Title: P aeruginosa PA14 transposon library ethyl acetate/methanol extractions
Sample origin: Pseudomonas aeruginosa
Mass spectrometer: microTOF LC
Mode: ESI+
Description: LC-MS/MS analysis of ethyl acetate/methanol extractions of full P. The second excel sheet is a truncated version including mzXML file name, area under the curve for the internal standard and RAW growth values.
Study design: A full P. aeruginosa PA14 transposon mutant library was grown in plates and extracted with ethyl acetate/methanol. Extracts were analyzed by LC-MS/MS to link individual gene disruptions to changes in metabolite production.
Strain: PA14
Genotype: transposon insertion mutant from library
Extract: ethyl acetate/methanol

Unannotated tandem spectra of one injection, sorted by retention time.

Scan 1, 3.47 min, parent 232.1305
Minor, ≤ 8 %: 105.0354; 145.0487; 148.0700; 156.1226; 162.0475; 174.0466; 188.0669; 189.0415; 191.0562; 193.0260; 198.0979; 209.0743. Moderate, 8–33 %: 146.0602; 147.0662; 159.0704; 176.0644; 230.1508. Major, > 33 %: 175.0608; 232.1340.

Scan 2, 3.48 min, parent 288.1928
Minor, ≤ 8 %: 93.0517; 144.0372; 145.0487; 147.0709; 156.0748; 159.0030; 162.0536; 163.0634; 166.0643; 175.1467; 176.0713; 187.0947; 188.0746; 199.0949; 200.0867; 212.1069; 226.1197; 227.1158; 229.1471; 240.1470; 271.2040. Moderate, 8–33 %: 170.0636; 173.0754; 174.0523; 175.0608; 183.0670; 185.0861; 186.0803; 196.0755; 198.0916; 221.9201. Major, > 33 %: 159.0684; 172.0752; 184.0746; 270.1832; 286.1822.

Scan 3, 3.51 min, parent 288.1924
Minor, ≤ 8 %: 130.0726; 144.0831; 150.0628; 162.0476; 163.0596; 170.0682; 171.0682; 177.0462; 180.0907; 183.0680; 185.0891; 186.0625; 190.0268; 200.1126; 202.0831; 204.1361; 212.0990; 225.1030; 226.1244. Moderate, 8–33 %: 146.0551; 158.0640; 160.0716; 172.0771; 173.0861; 175.0659; 176.0655; 184.0772; 188.0708; 198.0882; 199.0943; 268.1690; 270.1864; 271.1892. Major, > 33 %: 159.0661; 286.1775; 288.1960.

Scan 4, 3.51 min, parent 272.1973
Minor, ≤ 8 %: 120.0453; 131.0631; 136.9734; 145.1025; 156.0908; 157.8557; 160.0657; 161.0688; 167.0761; 168.0796; 170.0554; 173.0877; 174.0854; 179.0571; 186.0845; 187.1034; 197.0675; 198.0927; 200.1036; 206.9049; 214.0754; 230.1711; 256.1028; 269.1378. Moderate, 8–33 %: 172.0726; 175.0657; 184.0754; 185.0807. Major, > 33 %: 159.0670; 270.1855; 272.1997.

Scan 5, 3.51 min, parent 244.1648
Minor, ≤ 8 %: 69.0671; 98.0633; 131.0631; 144.0525; 145.0564; 146.0562; 147.0654; 161.0718; 168.0828; 184.0728; 186.0760; 188.0637; 189.0791; 194.9882; 209.0835. Moderate, 8–33 %: 120.0453; 158.0670; 160.0727; 173.0798; 175.0593; 185.0838; 198.1012. Major, > 33 %: 159.0682; 172.0747; 242.1526; 244.1688.

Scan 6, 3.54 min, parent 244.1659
Minor, ≤ 8 %: 115.0260; 116.0564; 120.0453; 132.0720; 144.0448; 146.0561; 147.0747; 158.0559; 168.0745; 173.0814; 174.0517; 186.0708; 187.0676; 198.1068; 200.1125; 201.0875; 202.0921. Moderate, 8–33 %: 160.0712; 172.0718; 175.0613; 184.0755; 185.0809; 242.1577. Major, > 33 %: 159.0659.

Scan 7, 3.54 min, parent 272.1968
Minor, ≤ 8 %: 128.0522; 130.0580; 143.0749; 144.0525; 146.0561; 149.0292; 158.0600; 160.0173; 175.0648; 176.0504; 179.0485; 182.0892; 183.0648; 198.0889; 200.1078; 201.0694; 202.0989; 203.0901; 209.0835; 210.0431; 215.1173; 226.1178; 238.1199; 256.1333. Moderate, 8–33 %: 160.0714; 168.0781; 169.0842; 173.0840; 186.0796; 188.0733. Major, > 33 %: 159.0672; 172.0772; 184.0746; 185.0828; 270.1868.

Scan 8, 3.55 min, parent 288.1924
Minor, ≤ 8 %: 119.0626; 132.0427; 134.0523; 147.0670; 156.0430; 163.0471; 164.0660; 173.0802; 174.0561; 183.0668; 185.0878; 186.0833; 187.0903; 188.0712; 189.0732; 196.0794; 199.0990; 200.0826; 201.0785; 202.0784; 212.1018; 214.1226; 230.2000; 240.9413; 272.1608. Moderate, 8–33 %: 158.0608; 160.0747; 162.0549; 172.0743; 175.0596; 184.0739; 198.0909; 270.1830. Major, > 33 %: 159.0674; 286.1795; 288.1952.

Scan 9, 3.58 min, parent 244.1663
Minor, ≤ 8 %: 119.0277; 120.0452; 144.0829; 146.0615; 147.0623; 158.0669; 160.0693; 162.0555; 163.9924; 168.0770; 174.0577; 175.0618; 176.0672; 186.0931; 188.0635; 189.0721; 202.0833; 203.0899; 214.1179. Moderate, 8–33 %: 172.0737; 173.0831; 184.0773; 185.0816; 242.1545. Major, > 33 %: 159.0669; 244.1677.

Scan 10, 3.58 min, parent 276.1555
Minor, ≤ 8 %: 162.0555; 188.0691; 200.0844; 252.9602. Moderate, 8–33 %: 93.0578; 133.0553; 146.0560; 147.0767; 174.0712; 176.0629; 177.0666; 189.0788; 192.1412; 211.1529; 212.9164; 230.1611; 232.1963; 254.0664; 255.0427; 256.1943; 258.1547; 259.1718; 273.2039; 276.1534. Major, > 33 %: 159.0652; 175.0588; 186.0931; 274.1865.

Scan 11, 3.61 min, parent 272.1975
Minor, ≤ 8 %: 125.0333; 130.0650; 131.0774; 146.0598; 156.0745; 167.0675; 168.0798; 169.0872; 171.0706; 173.0768; 175.0595; 187.0902; 188.0720; 188.1332; 198.0905; 199.0945; 202.0917; 203.0715; 204.0901; 207.0511; 209.9965; 214.1271; 240.1499. Moderate, 8–33 %: 160.0720; 185.0809; 186.0883. Major, > 33 %: 159.0667; 172.0747; 184.0745; 270.1845; 272.1998.

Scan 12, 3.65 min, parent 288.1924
Minor, ≤ 8 %: 115.0529; 145.0531; 146.0606; 147.0685; 161.0750; 168.0825; 174.0516; 176.0682; 177.0410; 185.0718; 189.0805; 199.0921; 200.0834; 201.1054; 202.0793; 212.1088; 228.1392; 268.1729; 270.9178; 271.1878. Moderate, 8–33 %: 130.0634; 158.0580; 160.0736; 162.0536; 172.0750; 183.0656; 184.0755; 186.0653; 188.0684; 198.0909; 240.1342; 270.1825. Major, > 33 %: 159.0673; 175.0619; 286.1820; 288.1955.

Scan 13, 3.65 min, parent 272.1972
Minor, ≤ 8 %: 130.0618; 146.0625; 147.0667; 156.0746; 160.0712; 161.0669; 162.0518; 168.0797; 174.0877; 177.0071; 183.0679; 187.0943; 200.1032; 204.9288. Moderate, 8–33 %: 169.0839; 173.0809; 175.0626; 186.0895; 198.0885. Major, > 33 %: 159.0684; 172.0743; 184.0750; 185.0819; 270.1859.

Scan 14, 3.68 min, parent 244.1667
Minor, ≤ 8 %: 112.0268; 120.0383; 143.0749; 145.0468; 158.0599; 160.0717; 168.0815; 173.0810; 175.0619; 185.0806; 186.0648; 188.0986; 214.1181. Moderate, 8–33 %: 172.0748; 184.0708; 242.1525. Major, > 33 %: 159.0674; 244.1700.

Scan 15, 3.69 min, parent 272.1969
Minor, ≤ 8 %: 133.0480; 145.0539; 146.0557; 149.1070; 158.0559; 160.0694; 168.0767; 173.0819; 174.0793; 175.0660; 176.0758; 186.0912; 188.0657; 197.1659; 198.0905; 229.1664; 238.1198; 254.1682; 256.1447; 269.7235. Moderate, 8–33 %: 172.0762; 184.0758; 185.0830; 270.1863. Major, > 33 %: 159.0674; 272.2001.

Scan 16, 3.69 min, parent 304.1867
Minor, ≤ 8 %: 134.0646; 147.0670; 148.0813; 158.0530; 172.0745; 183.0624; 198.0839; 200.0851; 202.0921; 203.0174; 254.1581; 288.1811; 301.2126; 302.3531. Moderate, 8–33 %: 160.0720; 162.0556; 174.0517; 178.1115; 184.0728; 186.0538; 188.0724; 284.1541; 285.1700; 287.1877. Major, > 33 %: 175.0621; 286.1807.

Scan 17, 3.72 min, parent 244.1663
Minor, ≤ 8 %: 130.0623; 146.0585; 147.0684; 156.0829; 158.0599; 173.0826; 175.0622; 185.0846; 186.0525; 198.0916. Moderate, 8–33 %: 160.0720; 184.0737. Major, > 33 %: 159.0680; 172.0745; 244.1692.

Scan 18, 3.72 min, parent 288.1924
Minor, ≤ 8 %: 128.0451; 129.0714; 130.0639; 133.0556; 154.0668; 177.0754; 182.0924; 187.0951; 196.0757; 199.1016; 214.1146; 226.1276; 242.1501. Moderate, 8–33 %: 144.0379; 146.0587; 158.0614; 160.0780; 162.0547; 172.0766; 173.0815; 183.0649; 185.0874; 188.0690; 189.0785; 202.0950; 212.1084; 240.1369; 268.1768; 271.1881. Major, > 33 %: 159.0677; 175.0633; 184.0732; 186.0886; 198.0915; 270.1866; 286.1816.

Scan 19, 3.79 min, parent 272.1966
Minor, ≤ 8 %: 130.0634; 147.0662; 160.0723; 168.0825; 173.0804; 186.0888; 198.0892. Moderate, 8–33 %: 159.0683; 172.0768; 184.0746; 185.0827. Major, > 33 %: 270.1868; 272.2003.

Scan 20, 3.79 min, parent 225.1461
Minor, ≤ 8 %: 164.1314; 167.0761; 178.0521; 184.0729; 191.0034; 196.0845; 197.0631; 198.0710. Moderate, 8–33 %: 79.0501; 135.0777; 151.0827; 152.0479; 153.0556; 161.1320; 165.1292; 177.0901; 179.0619; 180.0602; 194.0725; 195.1039; 207.0421; 213.0748. Major, > 33 %: 210.1263; 225.1485.

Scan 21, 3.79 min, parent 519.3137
Minor, ≤ 8 %: 162.0538; 184.0815; 198.0935; 250.1750. Moderate, 8–33 %: 259.1572; 261.1688. Major, > 33 %: 258.1515; 260.1636.

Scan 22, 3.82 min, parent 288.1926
Minor, ≤ 8 %: 130.0652; 145.0487; 146.0608; 147.0694; 154.0587; 156.0827; 158.0625; 160.0693; 162.0558; 163.0593; 168.0790; 173.0828; 174.0571; 176.0694; 180.0820; 183.0664; 185.0855; 187.0629; 188.0688; 189.0694; 198.0911; 199.0951; 200.1037; 201.0841; 202.0952; 214.1196; 229.1470; 270.1831; 271.1806. Moderate, 8–33 %: 159.0671; 172.0733; 175.0615; 184.0743; 186.0649; 286.1793. Major, > 33 %: 288.1956.

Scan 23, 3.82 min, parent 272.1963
Minor, ≤ 8 %: 130.0688; 145.0484; 158.0606; 174.0825; 178.0520; 183.0774; 187.0933; 199.1008. Moderate, 8–33 %: 160.0726; 168.0796; 173.0787; 186.0926; 198.0940. Major, > 33 %: 159.0662; 172.0751; 184.0761; 185.0829; 270.1847.

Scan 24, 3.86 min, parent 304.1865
Minor, ≤ 8 %: 144.0371; 146.0594; 148.0425; 149.0602; 152.0793; 155.0809; 159.0669; 160.0898; 163.0551; 172.0727; 173.0608; 177.0752; 182.0977; 186.0498; 187.1033; 188.0723; 189.0838; 195.9326; 197.0942; 198.0977; 212.1081; 214.0807; 216.1079; 226.1177; 257.1748; 284.1483. Moderate, 8–33 %: 158.0639; 162.0555; 174.0591; 175.0601; 176.0732; 184.0793; 287.1872; 304.1877. Major, > 33 %: 286.1813.

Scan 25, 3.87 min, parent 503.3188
Minor, ≤ 8 %: 261.1665. Moderate, 8–33 %: 245.1747; 260.1662. Major, > 33 %: 244.1698.

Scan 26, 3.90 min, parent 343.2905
Minor, ≤ 8 %: 138.0271; 163.0388; 183.1830; 192.0353; 197.0047; 202.1010; 260.1682; 261.1767; 303.0515; 307.1711; 337.1609. Moderate, 8–33 %: 123.1105; 170.0635; 240.0514; 249.0923; 331.6824. Major, > 33 %: 240.2317; 241.2369.

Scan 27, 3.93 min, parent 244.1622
Minor, ≤ 8 %: 146.1562; 147.0669. Moderate, 8–33 %: 146.0560; 154.0745; 160.0694; 163.0470; 172.0770; 173.0819; 175.0622; 176.0718; 184.0814; 185.0792; 187.0509; 188.0683; 200.0704. Major, > 33 %: 159.0670; 186.0546.

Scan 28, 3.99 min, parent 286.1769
Minor, ≤ 8 %: 130.0659; 144.0399; 145.0511; 147.0667; 156.0797; 160.0742; 168.0749; 173.0830; 189.0775; 196.0735; 199.0942; 201.0847; 202.0825; 214.1156; 226.1182; 240.1342; 241.1332; 254.1541; 270.1850. Moderate, 8–33 %: 146.0583; 158.0593; 162.0586; 172.0754; 174.0540; 176.0697; 183.0676; 185.0811; 186.0638; 188.0706; 212.1093. Major, > 33 %: 159.0670; 175.0624; 184.0769; 198.0914; 286.1799.

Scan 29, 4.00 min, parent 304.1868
Minor, ≤ 8 %: 84.0751; 112.0473; 141.1225; 144.0834; 145.0798; 160.0679; 170.0640; 172.0685; 179.0490; 185.0865; 187.0562; 200.0562; 202.0744; 216.0912; 238.1204; 240.1509; 260.1690; 288.1892. Moderate, 8–33 %: 146.0585; 147.0641; 158.0563; 174.0539; 176.0717; 177.0757; 186.0574; 188.0692; 201.0773; 214.0815; 256.1700; 284.1643; 287.1844; 302.1697; 304.1904. Major, > 33 %: 159.0679; 175.0597; 286.1801.

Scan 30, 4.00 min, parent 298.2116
Moderate, 8–33 %: 86.0917; 146.0564; 158.0606; 160.0741; 169.9560; 176.1354; 180.1509; 184.0753; 187.0863; 196.0670; 198.0677; 200.1105; 201.0789; 210.1083; 212.1023; 216.1059; 219.0056; 282.0577; 285.0201; 293.9016; 296.1911. Major, > 33 %: 159.0672; 172.0752; 173.0849.

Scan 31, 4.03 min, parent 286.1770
Minor, ≤ 8 %: 116.0496; 130.0659; 144.0427; 156.0807; 160.0721; 170.0646; 173.0810; 187.0649; 189.0770; 197.0832; 214.1228; 226.1226; 240.1407; 268.1652; 284.2007. Moderate, 8–33 %: 132.0428; 146.0588; 158.0592; 162.0546; 171.0657; 174.0545; 176.0647; 180.0809; 183.0674; 185.0824; 199.0905; 201.0735; 202.0886; 212.1053. Major, > 33 %: 159.0675; 172.0742; 175.0625; 184.0769; 186.0637; 188.0710; 198.0926.

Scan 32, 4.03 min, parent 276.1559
Minor, ≤ 8 %: 133.0522; 160.0681; 174.0606; 186.0902; 200.0999; 202.0878; 231.1199; 258.1453; 273.2119. Moderate, 8–33 %: 130.0646; 146.0581; 147.0671; 162.0559; 172.0757; 176.0649; 188.0709; 189.0816. Major, > 33 %: 159.0679; 175.0623; 274.1802; 276.1589.

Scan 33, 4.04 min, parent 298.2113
Moderate, 8–33 %: 84.9598; 146.0794; 156.0829; 158.0561; 160.0739; 170.0555; 173.0822; 183.0661; 185.0775; 188.0638; 189.0704; 200.1057; 210.1819; 212.1113; 226.1276; 227.0871; 250.0494; 266.9569; 269.9228. Major, > 33 %: 159.0683; 172.0773; 184.0730; 296.2010.

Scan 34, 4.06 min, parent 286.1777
Minor, ≤ 8 %: 130.0636; 132.0392; 144.0469; 145.0537; 147.0670; 156.0784; 171.0676; 173.0824; 174.0603; 176.0675; 196.0755; 199.0964; 200.1017; 212.1077; 226.1225; 228.1351; 240.1390; 241.1392; 254.1550; 256.1749; 268.1690; 270.1825. Moderate, 8–33 %: 146.0586; 158.0592; 160.0767; 162.0529; 172.0748; 183.0671; 185.0813; 186.0638; 188.0712. Major, > 33 %: 159.0662; 175.0617; 184.0760; 198.0912; 286.1792.

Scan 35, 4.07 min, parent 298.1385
Minor, ≤ 8 %: 146.0599; 174.0779; 257.0932; 296.1866. Moderate, 8–33 %: 122.0510; 129.0785; 154.0429; 160.0695; 171.0626; 173.0830; 177.0498; 184.0784; 185.0774; 186.1056; 188.0711; 191.0386; 192.0001; 198.0958; 202.1012; 206.1079; 206.9965; 210.0935; 212.9911; 224.1095; 233.9385; 294.1851. Major, > 33 %: 159.0677; 172.0766.

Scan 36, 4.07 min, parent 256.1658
Minor, ≤ 8 %: 76.9839; 145.0487; 147.0696; 148.0348; 160.0773; 161.0753; 168.0910; 173.0860; 176.0674; 185.0830; 189.0781; 197.0675; 200.0863; 203.1083; 210.0709; 218.0723. Moderate, 8–33 %: 146.0623; 159.0686; 172.0739; 174.0580; 184.0760; 187.0541; 188.0664; 198.0909; 199.0926; 201.0748; 202.0869; 256.1656. Major, > 33 %: 175.0619; 186.0540.

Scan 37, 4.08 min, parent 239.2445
Moderate, 8–33 %: 181.0843. Major, > 33 %: 98.0798; 111.0883; 153.1266; 184.0383; 207.0607; 209.0651.

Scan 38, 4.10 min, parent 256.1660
Minor, ≤ 8 %: 104.0448; 118.0632; 133.0554; 153.0556; 158.0603; 173.0860; 174.0553; 176.0645; 185.0890; 198.0921; 199.0991; 201.0875; 202.0641; 210.0788; 214.0878. Moderate, 8–33 %: 145.0517; 146.0632; 147.0670; 159.0663; 172.0763; 184.0715; 188.0703; 189.0790; 200.0689; 256.1679. Major, > 33 %: 175.0625; 186.0549.

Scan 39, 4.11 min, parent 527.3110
Minor, ≤ 8 %: 159.0672; 172.0728; 179.0571; 183.0969; 185.0860; 212.1479; 215.1266; 230.2581; 258.1859; 268.1869; 275.1840; 284.1592; 288.1920; 323.1365; 345.0840; 345.3683; 391.1676; 419.1720. Moderate, 8–33 %: 260.1668; 271.1872; 272.1988; 381.2592. Major, > 33 %: 270.1850.

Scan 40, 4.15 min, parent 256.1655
Minor, ≤ 8 %: 105.0354; 128.0483; 129.0495; 131.0777; 158.0559; 162.0556; 170.0697; 173.0860; 174.0517; 176.0674; 183.0711; 199.0621; 200.0761; 201.0825; 214.1182; 252.9604. Moderate, 8–33 %: 146.0606; 147.0646; 159.0656; 168.0794; 172.0767; 185.0838; 188.0726. Major, > 33 %: 175.0625; 184.0727; 186.0534; 256.1693.
